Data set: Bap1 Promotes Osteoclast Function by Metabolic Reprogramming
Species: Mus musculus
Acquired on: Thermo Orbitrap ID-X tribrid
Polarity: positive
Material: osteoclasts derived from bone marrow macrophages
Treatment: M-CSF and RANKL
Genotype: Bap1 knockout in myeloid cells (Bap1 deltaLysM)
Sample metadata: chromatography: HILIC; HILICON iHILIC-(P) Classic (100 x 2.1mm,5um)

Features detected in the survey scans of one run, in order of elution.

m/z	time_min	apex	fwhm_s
213.149	12.66	2.4e3	21
202.078	12.66	2.1e3	77
239.164	12.69	3.3e3	77
101.035	12.69	3.3e3	39
209.117	12.69	2.6e3	39
88.112	12.73	3.2e4	13
484.827	12.73	4.4e3	52
302.976	12.73	3.6e3	31
197.117	12.73	3.4e3	122
125.038	12.73	3.3e3	66
680.765	12.73	3.2e3	17
184.133	12.73	3.0e3	14
96.081	12.73	2.8e3	12
150.055	12.73	2.6e3	23
138.103	12.73	2.5e3	44
215.128	12.73	2.2e3	8
456.827	12.73	2.1e3	12
102.128	12.76	5.7e4	39
136.062	12.76	5.6e4	31
228.159	12.76	3.6e3	89
166.123	12.76	3.2e3	37
141.114	12.76	3.2e3	13
181.028	12.76	3.1e3	25
313.176	12.76	2.8e3	17
382.869	12.76	2.8e3	27
125.060	12.76	2.8e3	48
100.077	12.76	2.3e3	15
98.072	12.79	8.3e3	35
121.101	12.79	4.8e3	108
518.840	12.79	4.1e3	54
220.133	12.79	3.6e3	83
115.070	12.79	3.0e3	39
220.118	12.79	3.0e3	39
161.050	12.79	2.4e3	15
261.949	12.79	2.3e3	15
636.802	12.79	2.3e3	8
276.196	12.82	2.0e4	112
212.164	12.82	3.1e3	42
640.785	12.82	3.0e3	13
192.138	12.82	2.4e3	29
299.959	12.82	2.2e3	14
153.077	12.85	4.0e3	68
155.118	12.85	3.8e3	35
169.076	12.85	3.3e3	46
134.096	12.85	3.0e3	25
137.107	12.85	2.2e3	13
103.956	12.89	8.2e3	54
140.107	12.89	3.6e3	56
257.933	12.89	3.6e3	79
324.866	12.89	3.1e3	73
427.378	12.89	3.0e3	25
125.090	12.89	2.4e3	17
136.051	12.89	2.1e3	21
460.850	12.92	2.2e3	12
74.071	12.95	3.0e3	37
213.095	12.95	2.5e3	12
111.080	12.98	6.9e3	19
342.876	12.98	4.8e3	56
271.227	12.98	4.0e3	73
405.200	12.98	3.7e3	91
154.098	12.98	2.9e3	73
197.137	12.98	2.8e3	23
163.087	12.98	2.8e3	25
115.087	13.02	7.1e4	52
128.954	13.02	5.7e4	17
136.112	13.02	4.1e3	129
162.076	13.02	3.5e3	44
224.907	13.02	2.9e3	33
95.049	13.02	2.8e3	29
770.808	13.02	2.8e3	37
139.098	13.02	2.4e3	17
106.053	13.02	2.3e3	19
102.128	13.05	4.9e4	15
658.783	13.05	4.3e3	27
161.096	13.05	3.5e3	75
227.201	13.05	3.3e3	52
99.044	13.05	2.9e3	29
171.102	13.05	2.7e3	23
434.846	13.05	2.5e3	21
82.065	13.05	2.2e3	15
158.961	13.08	2.4e4	52
181.108	13.08	3.6e3	29
193.122	13.08	3.1e3	48
440.851	13.08	2.9e3	29
167.118	13.08	2.4e3	33
388.254	13.08	2.3e3	21
76.039	13.08	2.3e3	19
198.185	13.08	2.1e3	14
198.953	13.11	7.9e4	21
151.096	13.11	9.4e3	48
113.060	13.11	4.2e3	70
128.107	13.11	4.1e3	66
150.055	13.11	3.4e3	25
162.103	13.11	3.4e3	56
456.828	13.11	3.0e3	12
224.950	13.11	3.0e3	87
85.040	13.11	2.8e3	8
133.097	13.14	4.5e3	140
279.960	13.14	4.1e3	56
167.093	13.14	3.5e3	31
